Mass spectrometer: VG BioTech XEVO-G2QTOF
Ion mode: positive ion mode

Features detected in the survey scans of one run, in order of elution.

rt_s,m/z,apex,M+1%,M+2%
122,307.103,1.2e2,-,-
122,171.989,1.4e2,-,-
122,145.049,1.9e2,-,-
122,113.960,1.2e2,-,-
123,169.977,3.6e2,-,-
123,132.103,1.8e2,-,-
123,113.965,1.6e2,-,-
123,310.065,1.3e2,-,-
123,98.985,1.2e2,-,-
123,292.045,2.1e2,-,-
123,251.139,1.7e2,-,-
123,184.984,1.5e2,-,-
123,169.104,1.2e2,-,-
123,120.079,3.0e2,-,-
123,127.039,2.0e2,-,-
123,291.088,1.9e2,-,-
123,153.042,1.5e2,-,-
123,113.060,1.3e2,-,-
123,306.038,1.3e2,-,-
124,605.231,3.0e2,-,-
124,477.131,1.5e2,-,-
124,167.090,1.5e2,-,-
124,159.965,1.4e2,-,-
124,147.929,1.1e2,-,-
124,476.115,3.5e2,-,-
124,145.048,1.9e2,-,-
124,127.036,1.7e2,-,-
124,318.037,1.4e2,-,-
124,310.188,1.4e2,-,-
125,154.991,1.4e2,-,-
125,477.120,1.2e2,-,-
125,153.125,1.1e2,-,-
125,169.979,3.9e2,-,-
125,171.994,2.2e2,-,-
125,333.093,1.8e2,-,-
125,292.050,1.8e2,-,-
125,153.134,1.3e2,-,-
125,310.055,1.3e2,-,-
125,139.001,1.2e2,-,-
125,209.091,1.6e2,-,-
